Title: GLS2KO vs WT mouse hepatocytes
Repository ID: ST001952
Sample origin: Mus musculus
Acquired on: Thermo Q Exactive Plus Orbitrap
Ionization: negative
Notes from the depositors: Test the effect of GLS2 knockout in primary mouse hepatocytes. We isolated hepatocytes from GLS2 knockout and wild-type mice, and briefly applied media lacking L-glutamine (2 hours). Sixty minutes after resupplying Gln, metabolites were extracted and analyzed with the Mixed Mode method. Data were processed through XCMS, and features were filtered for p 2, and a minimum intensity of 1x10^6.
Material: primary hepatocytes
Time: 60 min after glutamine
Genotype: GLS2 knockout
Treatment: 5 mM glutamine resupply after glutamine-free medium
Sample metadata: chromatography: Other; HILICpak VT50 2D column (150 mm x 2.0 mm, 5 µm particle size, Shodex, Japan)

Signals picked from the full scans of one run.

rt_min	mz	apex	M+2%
18.35	289.987	4.9e4	-
18.35	121.030	3.0e4	-
18.37	126.951	7.3e4	-
18.37	126.885	7.0e4	-
18.37	126.875	3.2e4	-
18.38	126.926	7.4e4	-
18.39	126.884	6.2e4	-
18.41	126.925	8.7e4	-
18.42	127.052	1.8e5	-
18.45	126.951	6.7e4	-
18.47	126.759	2.0e5	-
18.47	127.255	3.4e4	-
18.50	277.270	5.3e4	-
18.50	99.050	4.9e4	-
18.50	98.848	4.9e4	-
18.50	121.029	4.0e4	-
18.50	133.052	3.6e4	-
18.50	74.942	3.5e4	-
18.51	116.035	9.4e4	-
18.51	113.108	3.1e4	-
18.51	158.047	3.0e4	-
18.52	65.014	2.4e5	-
18.52	128.959	1.3e5	-
18.54	126.556	4.9e4	-
18.54	209.070	4.9e4	-
18.55	126.951	5.7e4	-
18.55	126.925	5.7e4	-
18.55	91.030	4.6e4	-
18.57	126.885	5.9e4	-
18.58	209.070	3.3e4	-
18.60	142.996	1.1e5	-
18.60	120.057	7.3e4	-
18.60	126.952	6.6e4	-
18.60	145.062	4.5e4	-
18.60	126.934	3.4e4	-
18.63	68.014	1.7e5	-
18.68	126.858	5.8e4	-
18.68	126.926	4.9e4	-
18.68	126.875	3.5e4	-
18.70	126.213	1.0e5	-
18.70	310.052	7.5e4	-
18.70	234.899	7.0e4	-
18.70	130.041	4.9e4	-
18.70	384.936	4.4e4	-
18.70	378.040	4.4e4	-
18.70	157.052	3.8e4	-
18.70	330.868	3.8e4	-
18.70	121.030	3.4e4	-
18.70	294.772	3.2e4	-
18.71	452.923	2.9e4	-
18.73	72.993	8.6e4	-
18.74	126.759	1.0e5	-
18.74	126.934	3.5e4	-
18.77	65.014	2.3e5	-
18.77	84.924	2.9e4	-
18.79	126.760	2.5e5	-
18.80	126.951	4.4e4	-
18.83	134.047	1.3e5	-
18.83	130.041	4.5e4	-
18.85	180.973	1.0e5	-
18.85	72.993	6.8e4	-
18.85	277.272	4.6e4	-
18.85	99.050	3.9e4	-
18.85	127.255	3.8e4	-
18.85	112.863	3.4e4	-
18.86	276.328	4.2e4	-
18.86	98.848	4.0e4	-
18.86	74.942	3.4e4	-
18.89	133.052	3.4e4	-
18.89	157.052	3.1e4	-
18.90	248.960	1.5e5	-
18.90	264.817	1.3e5	-
18.90	126.925	6.4e4	-
18.90	266.814	4.7e4	-
18.90	126.890	3.1e4	-
18.92	126.885	8.3e4	-
18.92	126.924	4.1e4	-
18.93	72.993	7.9e4	-
18.93	127.601	4.6e4	-
18.96	127.602	9.0e4	-
19.02	126.760	1.0e5	-
19.04	98.025	1.3e5	-
19.04	126.925	7.5e4	-
19.04	76.012	7.4e4	-
19.04	126.951	6.7e4	-
19.05	127.602	9.0e4	-
19.05	126.214	8.9e4	-
19.08	86.008	6.1e4	-
19.08	288.620	4.7e4	-
19.10	134.047	1.4e5	-
19.10	128.959	1.4e5	-
19.12	130.041	4.3e4	-
19.14	68.014	1.8e5	-
19.15	348.088	5.0e4	-
19.15	91.030	4.9e4	-
19.17	126.952	4.8e4	-
19.20	126.925	4.7e4	-
19.21	126.760	1.5e5	-
19.21	134.047	1.4e5	-
19.21	126.214	8.3e4	-
19.21	126.858	6.2e4	-
19.23	126.884	3.9e4	-
19.27	142.996	1.3e5	-
19.27	82.030	5.5e4	-
19.29	316.948	1.0e5	-
19.29	110.036	1.0e5	-
19.29	116.035	8.0e4	-
19.29	72.993	7.9e4	-
19.29	126.952	7.7e4	-
19.29	276.329	5.3e4	-
19.29	398.855	4.2e4	-
19.29	74.942	3.6e4	-
19.30	126.214	8.8e4	-
19.30	120.057	6.5e4	-
19.30	121.029	3.1e4	-
19.31	126.759	2.1e5	-
19.31	126.951	5.8e4	-
19.34	127.254	3.2e4	-
19.36	126.884	5.6e4	-
19.39	126.884	6.4e4	-
19.39	126.925	5.7e4	-
19.40	126.858	6.9e4	-
19.42	126.925	6.3e4	-
19.43	127.051	2.4e5	-
19.43	101.024	1.8e5	-
19.43	72.993	8.3e4	-
19.43	126.952	7.2e4	-
19.43	126.886	5.3e4	-
19.46	126.859	3.9e4	-
19.49	126.213	7.9e4	-
19.51	126.885	6.6e4	-
19.54	126.924	6.0e4	-
19.54	126.859	5.6e4	-
19.54	127.255	3.5e4	-
19.55	127.051	2.6e5	-
19.55	127.602	7.8e4	-
19.55	126.214	7.6e4	-
19.57	126.760	1.8e5	-
19.58	98.025	1.3e5	-
19.60	126.925	5.8e4	-
19.61	126.213	7.3e4	-
19.63	121.030	3.3e4	-
19.64	126.927	3.5e4	-
19.68	126.952	4.0e4	-
19.70	127.254	3.0e4	-
19.71	262.880	7.0e4	-
19.71	126.884	6.1e4	-
19.71	126.925	5.7e4	-
19.71	91.030	5.3e4	-
19.71	276.328	4.3e4	-
19.73	126.031	1.8e5	-
19.73	68.014	1.8e5	-
19.73	99.050	3.3e4	-
19.73	126.875	3.1e4	-
19.74	126.214	8.7e4	-
19.74	127.602	8.4e4	-
19.74	126.952	6.7e4	-
19.74	130.041	4.6e4	-
19.80	126.760	1.9e5	-
19.80	127.602	8.7e4	-
19.80	277.270	5.6e4	-
19.80	99.050	4.9e4	-
19.80	75.075	4.6e4	-
19.80	85.084	3.2e4	-
19.80	113.108	3.1e4	-
19.80	74.942	2.9e4	-
19.81	91.030	3.7e4	-
19.84	184.864	5.5e4	-
19.87	126.885	7.1e4	-
19.87	126.925	5.2e4	-
19.89	126.924	7.4e4	-
19.89	126.952	6.5e4	-
19.92	126.859	4.9e4	-
19.93	127.602	8.8e4	-
19.95	126.556	3.2e4	-
19.97	101.024	1.5e5	-
19.97	127.052	1.4e5	-
19.97	126.760	1.4e5	-
20.00	126.925	8.2e4	-
20.00	320.093	3.0e4	-
20.03	126.885	9.4e4	-
20.05	127.052	1.1e5	-
20.05	98.848	4.7e4	-
20.05	276.328	3.8e4	-
20.05	74.942	3.0e4	-
20.06	126.213	6.1e4	-
20.08	65.014	2.6e5	-
20.08	72.993	9.6e4	-
20.08	91.030	4.7e4	-
20.08	100.961	3.5e4	-
20.08	121.030	3.3e4	-
20.08	77.013	3.3e4	-
20.08	127.255	3.0e4	-
20.08	157.052	2.9e4	-
20.09	101.024	1.6e5	-
20.09	127.602	1.2e5	-
20.09	310.102	5.7e4	-
20.11	126.952	7.2e4	-
20.13	435.050	3.0e4	-
20.15	126.213	6.8e4	-
